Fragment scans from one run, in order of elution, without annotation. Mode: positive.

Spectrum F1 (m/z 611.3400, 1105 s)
493.437 [17]
494.285 [13]
537.408 [265]
538.323 [180]
551.299 [70]
565.334 [231]
566.680 [27]
567.288 [1000]
568.341 [25]
579.198 [45]
593.198 [19]

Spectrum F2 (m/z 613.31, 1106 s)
496.281 [15]
537.383 [15]
538.298 [52]
539.354 [284]
540.290 [309]
551.311 [17]
552.790 [26]
553.410 [27]
566.374 [22]
567.310 [271]
568.411 [172]
569.274 [1000]
581.292 [31]
595.093 [19]

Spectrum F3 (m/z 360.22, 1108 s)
282.081 [221]
283.206 [430]
317.706 [338]
328.160 [921]
329.234 [215]
332.816 [1000]
334.217 [179]
344.322 [143]
345.739 [389]
349.182 [166]
350.423 [642]
358.418 [168]

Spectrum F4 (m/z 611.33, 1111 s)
493.368 [14]
494.350 [16]
537.406 [260]
538.307 [156]
551.289 [41]
564.758 [15]
565.361 [202]
567.274 [1000]
568.350 [16]
579.182 [49]
593.187 [17]

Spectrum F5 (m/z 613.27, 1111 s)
495.339 [17]
537.376 [30]
538.376 [63]
539.338 [314]
540.278 [181]
551.530 [17]
553.279 [38]
566.301 [34]
567.348 [315]
568.364 [127]
569.276 [1000]
581.160 [31]
595.181 [18]
598.240 [12]
613.263 [65]

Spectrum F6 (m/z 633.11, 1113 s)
488.397 [53]
515.134 [49]
534.072 [61]
539.332 [31]
558.945 [76]
560.163 [1000]
571.915 [71]
586.986 [109]
589.096 [779]
597.994 [24]
604.066 [133]
611.277 [57]
619.756 [71]

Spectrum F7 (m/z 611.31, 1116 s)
493.517 [17]
494.344 [13]
537.370 [247]
538.313 [151]
551.345 [54]
565.335 [204]
567.262 [1000]
568.284 [13]
579.207 [34]
593.136 [16]

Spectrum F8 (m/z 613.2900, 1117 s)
460.147 [16]
495.325 [28]
496.306 [14]
521.089 [13]
537.333 [37]
538.337 [196]
539.313 [372]
540.321 [358]
552.349 [59]
553.295 [69]
565.282 [21]
566.388 [153]
567.355 [305]
568.341 [706]
569.307 [1000]
580.223 [15]
581.217 [41]
595.083 [23]

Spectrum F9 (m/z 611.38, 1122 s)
493.405 [18]
494.368 [17]
535.331 [18]
537.376 [252]
538.307 [160]
551.317 [60]
565.306 [215]
566.554 [24]
567.279 [1000]
568.264 [37]
579.204 [34]
593.203 [16]

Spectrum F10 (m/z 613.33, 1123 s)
372.107 [20]
476.778 [11]
494.151 [18]
495.513 [23]
519.064 [13]
538.320 [22]
539.313 [240]
540.289 [286]
553.266 [53]
566.196 [20]
567.346 [195]
568.326 [63]
569.269 [1000]
570.173 [45]
581.119 [27]
593.192 [11]
613.331 [75]

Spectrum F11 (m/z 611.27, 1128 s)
355.944 [18]
465.473 [11]
494.283 [16]
519.429 [11]
537.251 [200]
538.242 [162]
551.091 [18]
564.495 [18]
565.240 [210]
567.284 [1000]
568.231 [11]
577.784 [16]
579.258 [29]
593.314 [22]

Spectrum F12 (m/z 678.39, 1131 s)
240.882 [66]
247.031 [100]
291.105 [257]
317.095 [29]
343.029 [39]
483.353 [60]
484.926 [33]
555.123 [41]
617.307 [175]
634.477 [144]
661.146 [1000]

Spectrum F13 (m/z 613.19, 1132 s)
357.842 [41]
492.387 [89]
517.798 [102]
539.174 [269]
540.455 [118]
553.127 [51]
566.104 [96]
566.881 [167]
568.244 [88]
569.325 [1000]
595.138 [30]

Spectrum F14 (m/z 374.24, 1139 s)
138.922 [62]
139.974 [41]
143.066 [39]
145.084 [62]
147.108 [30]
159.075 [36]
171.078 [63]
179.035 [26]
185.115 [92]
192.995 [54]
218.977 [35]
219.945 [18]
227.144 [46]
260.163 [24]
261.011 [126]
274.128 [17]
290.075 [121]
342.107 [1000]

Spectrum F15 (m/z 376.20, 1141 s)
138.920 [63]
140.074 [41]
141.056 [61]
159.209 [42]
180.023 [29]
185.105 [71]
186.181 [51]
193.902 [29]
219.105 [45]
221.127 [44]
227.050 [47]
228.117 [37]
261.053 [93]
262.026 [78]
291.166 [117]
342.218 [51]
343.153 [1000]
344.130 [428]

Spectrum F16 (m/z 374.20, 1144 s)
119.089 [23]
130.980 [29]
138.976 [54]
139.993 [35]
145.073 [66]
159.084 [46]
171.025 [44]
173.076 [26]
185.096 [115]
192.980 [50]
218.164 [23]
219.087 [47]
227.131 [61]
260.174 [26]
261.028 [114]
274.112 [27]
290.125 [134]
342.109 [1000]

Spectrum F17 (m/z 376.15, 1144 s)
138.951 [52]
140.004 [105]
140.992 [54]
145.008 [62]
170.977 [38]
172.002 [39]
185.069 [92]
186.046 [78]
192.846 [52]
193.932 [42]
195.124 [31]
261.072 [33]
262.078 [92]
263.072 [51]
291.122 [45]
292.079 [64]
343.101 [1000]
344.127 [664]

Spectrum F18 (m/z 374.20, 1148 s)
119.084 [22]
131.107 [32]
133.051 [30]
139.005 [61]
140.031 [59]
143.021 [38]
145.056 [41]
159.127 [31]
171.028 [48]
173.019 [28]
185.033 [86]
193.053 [25]
219.036 [38]
227.080 [67]
260.194 [28]
261.076 [116]
290.109 [124]
342.098 [1000]

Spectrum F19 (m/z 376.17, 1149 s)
139.119 [72]
140.154 [58]
141.010 [62]
145.063 [55]
158.979 [49]
172.039 [56]
185.207 [141]
186.133 [66]
220.018 [60]
221.125 [66]
261.238 [57]
262.019 [86]
263.104 [86]
291.120 [132]
292.132 [85]
342.179 [77]
343.185 [1000]
344.128 [797]

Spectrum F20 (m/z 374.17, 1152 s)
131.009 [49]
138.972 [109]
140.090 [53]
145.074 [65]
159.133 [38]
171.113 [49]
173.000 [29]
185.060 [114]
192.993 [40]
199.064 [25]
219.052 [45]
220.102 [25]
227.122 [63]
260.301 [25]
261.113 [119]
273.998 [29]
290.065 [143]
342.111 [1000]

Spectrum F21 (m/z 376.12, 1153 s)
139.925 [86]
141.074 [46]
142.027 [44]
143.057 [42]
144.875 [40]
159.056 [36]
171.136 [43]
172.054 [57]
185.139 [88]
218.896 [62]
228.117 [36]
261.015 [49]
262.163 [78]
263.113 [37]
291.087 [107]
292.061 [53]
343.119 [1000]
344.170 [512]

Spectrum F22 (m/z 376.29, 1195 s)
141.007 [43]
144.898 [47]
146.089 [72]
157.069 [60]
185.864 [79]
218.120 [109]
227.151 [46]
232.833 [75]
260.140 [42]
262.111 [216]
262.956 [91]
275.230 [61]
291.096 [72]
293.357 [65]
343.111 [1000]
344.051 [439]
345.203 [103]
362.090 [47]

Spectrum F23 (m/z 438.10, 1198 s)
198.050 [11]
302.814 [15]
311.115 [110]
321.025 [44]
323.096 [134]
355.031 [17]
356.041 [48]
357.045 [1000]
363.724 [17]

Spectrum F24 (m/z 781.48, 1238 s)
495.128 [462]
507.487 [26]
527.278 [1000]
627.495 [53]
644.860 [52]
695.763 [129]
696.827 [40]
745.100 [59]
764.089 [30]

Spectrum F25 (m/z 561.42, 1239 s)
214.852 [130]
289.066 [66]
291.061 [60]
293.076 [47]
307.042 [151]
310.741 [108]
349.112 [93]
389.210 [85]
424.996 [181]
434.846 [133]
451.053 [102]
452.251 [48]
466.886 [40]
487.295 [241]
491.223 [86]
505.463 [166]
531.829 [40]
543.349 [1000]

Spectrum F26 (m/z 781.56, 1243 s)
366.227 [27]
372.715 [70]
495.187 [458]
495.880 [28]
504.136 [26]
527.190 [1000]
528.145 [159]
618.783 [37]
695.748 [74]

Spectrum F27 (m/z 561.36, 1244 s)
160.797 [98]
237.094 [123]
289.090 [87]
307.027 [161]
311.120 [75]
340.713 [102]
403.355 [85]
413.314 [110]
449.327 [109]
451.353 [93]
469.339 [200]
487.078 [245]
491.132 [65]
503.432 [65]
504.580 [153]
505.372 [72]
543.280 [1000]
544.949 [137]

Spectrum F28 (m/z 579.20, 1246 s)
325.271 [206]
465.296 [225]
475.748 [160]
523.062 [153]
535.182 [99]
561.157 [1000]
562.784 [91]

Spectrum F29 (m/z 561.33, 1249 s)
229.235 [111]
250.973 [247]
268.842 [115]
273.290 [110]
307.111 [206]
323.304 [166]
390.960 [150]
403.218 [131]
451.114 [247]
469.381 [932]
476.553 [162]
489.099 [123]
492.105 [145]
503.207 [392]
505.337 [316]
515.935 [269]
539.487 [124]
543.329 [1000]

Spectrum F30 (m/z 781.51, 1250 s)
382.731 [61]
495.198 [449]
496.227 [56]
509.451 [53]
527.273 [1000]
528.050 [166]
560.406 [156]
601.699 [155]
729.650 [67]
734.525 [243]
745.354 [38]
763.606 [199]
764.385 [104]

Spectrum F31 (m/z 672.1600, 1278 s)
297.215 [20]
353.959 [22]
537.328 [17]
552.108 [10]
554.964 [181]
567.820 [29]
568.482 [11]
599.128 [161]
603.615 [15]
612.038 [65]
625.980 [350]
627.218 [25]
628.012 [1000]
653.135 [29]
654.065 [151]

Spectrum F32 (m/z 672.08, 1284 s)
526.659 [25]
544.066 [28]
555.071 [146]
586.981 [30]
598.176 [29]
599.063 [73]
610.128 [18]
611.884 [39]
626.064 [337]
628.050 [1000]
653.796 [169]

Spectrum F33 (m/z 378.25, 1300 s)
138.949 [43]
142.932 [36]
145.111 [62]
146.037 [60]
160.189 [40]
171.096 [36]
172.913 [31]
194.011 [51]
194.995 [32]
227.014 [46]
227.972 [33]
260.893 [50]
262.023 [110]
292.314 [31]
293.059 [126]
344.259 [64]
345.122 [1000]
346.084 [383]

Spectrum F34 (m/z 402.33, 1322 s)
131.006 [49]
138.902 [85]
145.117 [127]
146.964 [54]
150.997 [27]
153.035 [41]
156.939 [66]
159.027 [60]
180.982 [68]
207.092 [51]
212.099 [35]
212.881 [63]
214.036 [30]
220.823 [52]
275.178 [29]
289.030 [91]
370.159 [1000]
371.216 [173]

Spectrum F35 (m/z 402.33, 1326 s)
131.001 [39]
138.961 [88]
139.962 [40]
145.084 [64]
147.034 [32]
159.013 [31]
160.943 [26]
171.077 [27]
172.959 [41]
185.110 [46]
207.077 [27]
213.179 [57]
220.031 [25]
221.064 [27]
289.046 [229]
290.075 [26]
370.145 [1000]
371.152 [184]

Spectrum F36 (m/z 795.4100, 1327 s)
316.999 [311]
336.290 [158]
388.109 [159]
509.179 [1000]
527.273 [650]
610.546 [176]
627.549 [209]
641.863 [315]
658.355 [288]
695.124 [141]
709.739 [187]
726.996 [447]
736.244 [131]
748.750 [189]

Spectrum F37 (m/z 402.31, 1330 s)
118.929 [25]
134.823 [40]
140.181 [26]
142.905 [30]
144.927 [71]
158.940 [54]
173.106 [53]
189.165 [24]
199.228 [25]
212.989 [40]
221.066 [38]
247.149 [25]
255.003 [24]
289.108 [242]
290.048 [25]
304.125 [26]
370.151 [1000]
371.198 [168]

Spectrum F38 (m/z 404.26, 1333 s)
138.888 [45]
150.134 [54]
156.069 [113]
159.822 [57]
170.959 [48]
187.957 [54]
207.949 [93]
208.852 [46]
221.096 [92]
250.295 [55]
288.882 [175]
290.246 [82]
303.231 [114]
318.752 [95]
371.119 [1000]
372.167 [199]
373.043 [216]
388.972 [90]

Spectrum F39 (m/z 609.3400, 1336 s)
503.343 [12]
515.382 [57]
521.258 [11]
531.278 [405]
540.997 [11]
549.240 [33]
559.244 [161]
563.249 [55]
577.259 [108]
591.132 [1000]

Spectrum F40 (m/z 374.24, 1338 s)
138.964 [56]
139.979 [63]
143.014 [57]
150.937 [30]
158.972 [38]
170.845 [32]
174.959 [51]
185.084 [62]
193.020 [125]
206.021 [50]
218.145 [39]
226.963 [29]
260.060 [36]
261.078 [130]
290.125 [84]
338.201 [46]
342.100 [1000]
343.169 [80]

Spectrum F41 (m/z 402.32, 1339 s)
133.071 [65]
134.948 [95]
137.094 [150]
144.814 [180]
146.965 [75]
153.174 [41]
160.832 [50]
171.008 [150]
180.051 [58]
181.108 [129]
214.987 [63]
220.209 [50]
255.177 [134]
282.221 [90]
289.063 [529]
320.992 [59]
370.165 [1000]
371.237 [219]

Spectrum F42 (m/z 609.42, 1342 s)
503.404 [16]
515.308 [72]
531.258 [427]
549.223 [46]
550.163 [10]
559.166 [171]
563.155 [56]
577.237 [112]
590.501 [22]
591.136 [1000]
592.151 [47]

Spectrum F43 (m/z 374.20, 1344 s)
106.902 [58]
131.043 [42]
139.077 [34]
145.132 [41]
156.922 [55]
161.834 [31]
171.078 [82]
184.991 [86]
201.097 [29]
217.977 [105]
227.134 [42]
232.247 [54]
261.242 [60]
274.045 [45]
288.993 [36]
290.181 [91]
342.118 [1000]
343.180 [63]

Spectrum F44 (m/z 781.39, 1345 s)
374.379 [185]
440.139 [309]
474.808 [69]
495.125 [1000]
527.250 [344]
528.414 [151]
582.461 [129]
597.024 [94]
628.679 [88]
654.500 [103]
674.744 [234]
712.601 [155]
762.848 [100]
764.579 [75]

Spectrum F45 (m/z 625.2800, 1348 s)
477.284 [13]
493.479 [12]
494.247 [29]
503.363 [35]
521.234 [235]
522.160 [13]
537.386 [118]
538.206 [1000]
547.237 [75]
565.190 [507]
566.066 [58]
574.989 [13]
579.151 [24]
580.480 [12]
581.170 [521]
592.980 [30]
597.148 [19]
607.127 [756]

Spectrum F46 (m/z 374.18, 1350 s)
135.002 [21]
138.964 [68]
142.978 [43]
145.136 [64]
170.930 [73]
185.032 [130]
187.084 [40]
203.848 [21]
208.915 [16]
218.241 [32]
220.134 [21]
227.146 [19]
260.066 [29]
261.078 [91]
274.134 [22]
290.018 [115]
341.206 [17]
342.085 [1000]

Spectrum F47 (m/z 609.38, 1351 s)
420.951 [13]
503.263 [47]
512.679 [14]
515.297 [47]
517.420 [30]
531.240 [345]
541.284 [25]
548.326 [13]
549.214 [70]
550.154 [16]
558.904 [129]
559.823 [35]
562.570 [15]
563.279 [33]
577.230 [87]
578.200 [25]
591.125 [1000]
592.146 [69]

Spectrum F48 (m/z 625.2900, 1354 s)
477.041 [28]
493.486 [17]
494.239 [14]
521.229 [277]
522.222 [23]
537.404 [159]
538.219 [1000]
547.214 [59]
552.251 [16]
563.269 [13]
565.197 [538]
566.111 [85]
579.199 [36]
581.152 [618]
593.021 [21]
597.040 [21]
607.123 [858]
610.136 [12]

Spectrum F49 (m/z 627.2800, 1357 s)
472.725 [74]
477.217 [54]
496.093 [56]
497.784 [40]
523.081 [107]
538.925 [397]
540.212 [425]
541.817 [120]
552.165 [72]
566.228 [196]
567.136 [842]
583.167 [1000]
604.122 [225]
609.350 [602]

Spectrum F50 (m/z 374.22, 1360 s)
111.034 [20]
116.979 [21]
118.890 [37]
139.168 [86]
139.980 [40]
142.873 [32]
145.073 [85]
184.976 [138]
192.968 [63]
218.119 [73]
259.247 [26]
261.117 [126]
262.246 [29]
274.221 [30]
289.996 [73]
312.996 [21]
342.097 [1000]
343.137 [75]

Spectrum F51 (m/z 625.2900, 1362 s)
460.867 [35]
493.114 [49]
494.380 [49]
521.038 [213]
521.954 [25]
537.434 [139]
538.259 [781]
539.148 [29]
547.411 [94]
553.309 [39]
562.913 [67]
565.040 [594]
565.958 [147]
579.326 [23]
581.264 [458]
593.422 [27]
607.094 [1000]
608.085 [29]

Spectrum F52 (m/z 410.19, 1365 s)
147.046 [16]
185.214 [55]
193.061 [19]
201.249 [30]
227.016 [51]
228.141 [28]
241.836 [29]
254.065 [22]
255.851 [17]
261.077 [94]
308.014 [17]
309.861 [17]
322.056 [39]
324.003 [40]
326.081 [230]
377.182 [219]
378.093 [1000]
379.144 [112]

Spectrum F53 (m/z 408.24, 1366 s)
130.117 [25]
161.067 [28]
170.979 [37]
185.133 [42]
188.841 [24]
192.914 [38]
234.048 [36]
260.987 [69]
323.981 [112]
325.205 [32]
328.405 [40]
359.296 [39]
376.065 [1000]
377.164 [282]
377.859 [27]
389.785 [39]
390.420 [31]
391.141 [88]

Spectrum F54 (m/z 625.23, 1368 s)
492.013 [124]
493.996 [172]
520.812 [111]
537.386 [588]
538.267 [343]
565.125 [319]
566.170 [123]
575.134 [107]
579.178 [54]
581.137 [824]
607.117 [1000]
620.433 [121]

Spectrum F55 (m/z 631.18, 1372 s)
513.955 [30]
537.238 [311]
543.219 [22]
549.805 [17]
551.085 [113]
551.753 [55]
555.007 [298]
563.141 [17]
569.240 [36]
581.021 [29]
587.104 [686]
592.976 [42]
599.283 [29]
612.116 [15]
613.045 [1000]
618.750 [18]
620.564 [20]
625.181 [21]

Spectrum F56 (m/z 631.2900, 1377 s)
431.186 [21]
495.114 [30]
537.255 [381]
543.355 [31]
550.427 [91]
551.417 [103]
555.020 [307]
569.202 [20]
572.766 [39]
581.018 [20]
587.153 [665]
606.994 [33]
611.010 [18]
613.064 [1000]
617.885 [21]
619.716 [58]
620.846 [22]
625.114 [30]

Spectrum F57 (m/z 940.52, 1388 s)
347.815 [31]
377.890 [37]
446.530 [31]
513.220 [49]
532.738 [34]
544.199 [151]
544.934 [58]
638.382 [175]
639.241 [88]
644.810 [40]
660.986 [41]
661.773 [41]
776.472 [49]
804.565 [84]
808.191 [1000]
809.213 [354]
871.148 [30]
894.082 [34]

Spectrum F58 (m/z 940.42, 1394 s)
290.784 [109]
362.914 [65]
495.296 [108]
513.148 [240]
544.161 [367]
556.045 [66]
599.517 [81]
601.405 [89]
638.124 [241]
639.137 [74]
667.545 [111]
701.747 [73]
735.674 [67]
781.116 [174]
808.228 [1000]
809.280 [251]
852.190 [87]
911.125 [83]

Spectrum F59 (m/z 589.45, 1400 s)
485.388 [43]
501.425 [135]
503.310 [63]
514.055 [25]
529.220 [1000]
530.052 [255]
541.491 [51]
544.277 [34]
561.935 [35]

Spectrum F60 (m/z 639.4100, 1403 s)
269.071 [20]
399.956 [25]
461.216 [26]
488.161 [29]
503.157 [35]
539.228 [40]
547.159 [54]
551.384 [163]
552.166 [1000]
560.943 [21]
571.058 [90]
579.102 [288]
580.250 [19]
607.164 [189]
609.790 [27]
611.158 [20]
620.983 [98]
623.764 [18]

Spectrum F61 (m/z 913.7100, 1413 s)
564.616 [23]
578.122 [69]
615.132 [53]
624.323 [49]
631.167 [141]
632.261 [87]
635.449 [26]
657.336 [225]
658.294 [41]
659.343 [1000]
660.358 [276]
685.247 [34]
686.537 [103]
744.229 [37]
751.254 [31]
779.053 [31]
829.328 [29]
896.099 [37]

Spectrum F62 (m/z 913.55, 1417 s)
631.311 [121]
632.451 [24]
635.362 [62]
657.345 [190]
658.279 [88]
659.375 [1000]
660.260 [210]
685.009 [59]
686.233 [36]
751.453 [84]
770.510 [32]
777.638 [24]

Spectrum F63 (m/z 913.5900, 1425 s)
437.761 [43]
631.238 [47]
635.213 [23]
657.324 [208]
658.315 [80]
659.231 [1000]
660.287 [359]
685.648 [54]
715.788 [23]
751.224 [59]
780.467 [20]
844.245 [37]
876.290 [18]

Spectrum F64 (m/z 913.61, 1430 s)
615.213 [35]
618.836 [29]
631.201 [42]
632.306 [31]
635.218 [32]
657.393 [401]
658.174 [64]
659.243 [1000]
660.289 [375]
751.345 [34]
776.524 [45]
869.664 [20]
895.005 [20]

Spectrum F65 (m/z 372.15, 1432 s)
177.904 [172]
186.982 [95]
193.158 [56]
201.226 [52]
204.085 [16]
230.198 [35]
246.195 [45]
259.274 [15]
272.029 [52]
329.854 [44]
340.133 [1000]

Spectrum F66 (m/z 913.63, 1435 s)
556.199 [33]
630.919 [63]
632.237 [75]
633.905 [40]
638.027 [35]
657.167 [280]
658.353 [153]
659.296 [1000]
660.363 [315]
685.276 [56]
686.306 [21]
689.810 [35]
752.339 [22]
829.057 [41]
844.134 [33]
861.444 [87]
878.032 [30]
882.484 [24]

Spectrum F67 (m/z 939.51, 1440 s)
541.511 [122]
546.346 [51]
549.311 [85]
579.355 [88]
580.457 [89]
657.207 [464]
658.222 [1000]
659.154 [195]
660.062 [993]
661.123 [448]
662.087 [182]
666.528 [93]
668.147 [56]
685.478 [288]
769.102 [87]
854.497 [129]
865.994 [72]
877.170 [106]

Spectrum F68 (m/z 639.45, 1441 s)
366.074 [146]
430.229 [143]
521.242 [349]
534.005 [194]
546.967 [149]
552.048 [329]
561.409 [71]
563.290 [90]
565.321 [726]
566.009 [69]
576.288 [151]
579.827 [626]
581.351 [136]
607.178 [1000]
621.138 [75]

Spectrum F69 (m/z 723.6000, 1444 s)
469.179 [1000]
470.301 [182]
472.555 [57]
486.063 [35]
493.131 [35]
495.165 [182]
498.551 [69]
508.239 [24]
509.327 [56]
629.266 [98]
721.998 [80]

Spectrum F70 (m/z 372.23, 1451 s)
151.949 [11]
187.098 [49]
218.107 [161]
225.219 [33]
230.172 [13]
232.112 [19]
246.071 [19]
258.126 [38]
259.135 [22]
272.142 [42]
288.149 [38]
298.087 [13]
340.114 [1000]
341.196 [17]
372.230 [222]

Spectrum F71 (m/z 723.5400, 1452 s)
285.241 [24]
447.263 [14]
469.229 [1000]
470.188 [14]
479.881 [16]
495.234 [238]
497.217 [15]
509.544 [64]

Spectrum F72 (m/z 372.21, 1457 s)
187.039 [55]
192.838 [11]
218.128 [151]
220.204 [13]
225.061 [31]
230.177 [17]
232.056 [22]
246.109 [22]
258.136 [42]
259.127 [20]
272.144 [33]
286.090 [13]
288.155 [43]
298.139 [27]
340.127 [1000]

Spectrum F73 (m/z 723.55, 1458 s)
285.248 [33]
411.157 [18]
447.057 [45]
469.240 [1000]
470.200 [94]
473.184 [29]
495.213 [323]
497.205 [24]
508.243 [57]
509.506 [65]
704.784 [30]

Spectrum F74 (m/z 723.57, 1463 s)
285.175 [20]
447.279 [17]
469.236 [1000]
470.326 [35]
486.876 [19]
495.225 [288]
496.231 [56]
497.525 [61]
508.232 [42]
509.237 [68]
638.083 [23]

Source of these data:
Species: Moorea producens
Acquired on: TEMPUS TOF
Extract: dichloromethane:methanol 2:1
Strain: 3L
Material: cyanobacterial crude extract
Title: Comparative genomics - PNAS - Moorea
Accession: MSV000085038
